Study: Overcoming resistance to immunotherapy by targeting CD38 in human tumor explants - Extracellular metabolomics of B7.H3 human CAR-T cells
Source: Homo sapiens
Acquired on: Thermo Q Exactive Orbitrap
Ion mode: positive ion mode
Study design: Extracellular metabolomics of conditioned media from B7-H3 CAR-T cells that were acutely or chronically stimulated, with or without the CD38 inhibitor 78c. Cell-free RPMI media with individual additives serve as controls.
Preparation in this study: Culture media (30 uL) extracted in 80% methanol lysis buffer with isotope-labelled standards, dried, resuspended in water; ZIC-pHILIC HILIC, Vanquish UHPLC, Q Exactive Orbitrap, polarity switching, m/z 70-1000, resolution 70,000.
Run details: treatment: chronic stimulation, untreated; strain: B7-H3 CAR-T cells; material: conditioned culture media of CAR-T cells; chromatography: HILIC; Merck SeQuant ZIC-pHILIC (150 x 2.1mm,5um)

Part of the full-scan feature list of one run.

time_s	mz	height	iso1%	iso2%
603	164.056	6.1e5	-	-
603	164.067	6.0e5	-	-
603	212.064	5.3e5	-	-
603	327.076	4.8e5	-	-
603	280.102	3.9e5	-	-
603	289.052	3.7e5	-	-
604	215.018	1.4e6	-	-
604	260.074	7.8e5	-	-
604	279.119	5.3e5	-	-
604	191.139	3.6e5	-	-
606	300.645	8.9e5	-	-
606	201.087	6.3e5	-	-
606	218.150	5.5e5	-	-
607	250.051	4.2e5	-	-
608	321.093	1.5e6	14	-
609	287.110	6.3e5	-	-
610	234.109	1.7e6	11	-
610	271.104	7.3e5	-	-
610	307.685	3.9e5	-	-
610	301.053	3.5e5	-	-
611	172.072	7.4e5	-	-
611	148.072	6.8e5	-	-
611	232.129	4.1e5	-	-
614	166.063	1.5e6	-	-
614	210.035	1.1e6	-	-
614	332.095	4.2e5	-	-
614	199.072	4.2e5	-	-
614	370.004	3.8e5	-	-
615	292.103	2.5e6	13	-
615	250.092	1.6e6	-	-
615	335.156	9.8e5	13	-
615	273.130	6.1e5	-	-
615	112.051	5.4e5	-	-
615	381.080	3.7e5	-	-
616	270.045	3.0e6	-	-
616	298.101	2.4e6	11	-
616	275.135	2.0e6	-	-
616	188.053	2.0e6	-	-
616	314.075	8.4e5	-	-
616	383.085	8.0e5	-	-
616	361.103	7.0e5	-	-
616	192.033	6.9e5	-	-
616	190.119	6.8e5	-	-
616	324.059	6.4e5	25	-
616	277.029	6.2e5	-	-
616	292.027	5.7e5	-	-
616	166.128	5.5e5	-	-
616	89.071	5.4e5	-	-
616	341.095	5.4e5	-	-
616	166.083	4.1e5	-	-
616	236.124	3.9e5	-	-
616	303.178	3.6e5	-	-
616	281.098	3.4e5	-	-
617	263.135	2.1e6	11	-
617	166.066	1.6e6	-	-
617	339.121	6.3e5	-	-
617	190.082	6.3e5	-	-
617	348.022	4.3e5	-	-
617	279.154	3.9e5	-	-
618	175.083	1.4e6	-	-
618	255.047	1.2e6	-	-
618	167.068	1.1e6	-	-
618	244.048	7.7e5	-	-
618	192.068	6.4e5	-	-
619	291.640	2.8e6	-	-
619	302.098	1.8e6	12	-
619	88.076	1.2e6	-	-
619	74.097	7.9e5	-	-
619	160.108	7.9e5	-	-
619	269.048	7.0e5	-	-
619	247.129	5.5e5	-	-
619	245.113	5.2e5	-	-
619	128.107	4.4e5	-	-
621	176.056	7.7e5	-	-
621	152.047	6.6e5	-	-
621	320.035	6.3e5	-	-
621	294.130	4.8e5	-	-
621	168.138	4.7e5	-	-
621	263.087	4.4e5	-	-
621	316.125	4.1e5	-	-
621	142.050	4.0e5	-	-
622	262.038	1.8e6	12	-
622	248.124	1.7e6	10	-
622	360.150	1.5e6	-	-
622	123.040	1.2e6	-	-
622	364.122	9.1e5	-	-
622	305.146	7.5e5	-	-
622	332.109	6.5e5	-	-
623	298.053	2.6e6	-	-
623	320.109	8.4e5	-	-
623	206.114	4.5e5	-	-
623	109.101	4.2e5	-	-
623	304.187	3.9e5	-	-
623	290.123	3.3e5	-	-
624	386.120	3.8e5	-	-
625	342.140	1.1e6	-	-
625	144.982	9.6e5	-	-
625	170.056	4.8e5	-	-
625	236.077	4.8e5	-	-
625	155.107	4.1e5	-	-
626	255.009	6.1e5	-	-
626	188.067	4.6e5	-	-
628	303.082	9.9e5	-	-
628	258.061	5.6e5	-	-
628	173.056	5.5e5	-	-
628	254.087	4.1e5	-	-
628	174.998	3.9e5	-	-
628	156.085	3.8e5	-	-
628	303.130	3.7e5	-	-
629	191.066	1.5e6	-	-
629	338.119	1.3e6	-	-
629	190.108	1.2e6	-	-
629	228.196	9.3e5	-	-
629	247.092	4.9e5	-	-
629	244.093	4.6e5	-	-
629	289.151	4.6e5	-	-
629	284.197	3.4e5	-	-
630	172.108	1.1e6	-	-
630	210.061	8.3e5	-	-
630	202.180	4.9e5	-	-
630	212.056	3.8e5	-	-
631	172.133	2.2e6	12	-
631	317.146	1.0e6	-	-
631	215.114	5.4e5	-	-
631	257.077	4.9e5	-	-
631	256.093	4.9e5	-	-
631	318.130	4.7e5	-	-
631	172.116	3.7e5	-	-
631	228.062	3.6e5	-	-
631	137.071	3.6e5	-	-
632	231.098	2.3e6	-	-
632	74.024	7.1e5	-	-
633	278.987	2.9e6	8	13
633	241.021	1.7e6	-	-
633	284.995	1.1e6	-	-
633	525.020	5.4e5	-	-
633	912.533	4.1e5	-	-
634	120.011	1.4e6	-	-
634	481.055	7.5e5	-	-
634	195.026	7.1e5	-	-
634	271.027	3.8e5	-	-
634	261.156	3.5e5	-	-
634	319.008	3.5e5	-	-
636	151.984	1.9e6	-	-
636	285.021	8.9e5	-	-
636	74.024	8.7e5	-	-
636	245.022	5.2e5	-	-
636	327.140	4.1e5	-	-
636	224.004	4.0e5	-	-
637	309.129	1.7e6	16	-
637	318.202	1.2e6	16	-
637	153.999	5.6e5	-	-
637	257.125	5.3e5	-	-
637	177.999	4.7e5	-	-
638	296.098	2.8e6	10	-
638	278.087	2.6e6	-	-
638	132.066	2.4e6	-	-
638	122.027	1.2e6	-	-
638	319.161	1.2e6	13	-
638	127.050	8.7e5	-	-
638	206.066	4.9e5	-	-
638	211.119	3.4e5	-	-
639	293.098	1.8e6	15	-
639	262.103	1.5e6	10	-
639	192.050	6.9e5	-	-
639	331.125	5.4e5	-	-
639	164.056	4.1e5	-	-
639	351.104	3.8e5	-	-
640	203.007	4.6e5	-	-
640	678.866	3.5e5	-	-
641	656.885	1.1e6	-	-
641	201.051	5.3e5	-	-
641	912.870	3.4e5	-	-
643	112.039	5.4e5	-	-
644	256.928	1.1e6	-	-
644	276.155	5.7e5	-	-
644	357.934	5.5e5	-	-
644	620.800	4.2e5	-	-
644	403.085	3.9e5	-	-
644	350.120	3.4e5	-	-
645	336.894	2.5e6	-	-
645	438.843	2.0e6	-	-
645	400.901	1.5e6	-	-
645	98.984	1.2e6	-	-
645	433.887	1.1e6	-	-
645	414.885	1.1e6	-	-
645	140.011	4.9e5	-	-
645	353.921	3.6e5	-	-
645	399.905	3.6e5	-	-
645	218.066	3.4e5	-	-
645	556.794	3.4e5	-	-
647	207.061	1.0e6	-	-
647	174.040	7.7e5	-	-
647	176.962	6.6e5	-	-
647	148.043	4.1e5	-	-
648	184.108	3.4e6	-	-
648	143.045	2.3e6	-	-
648	145.061	7.6e5	-	-
648	166.086	5.5e5	-	-
651	313.052	1.9e6	8	9
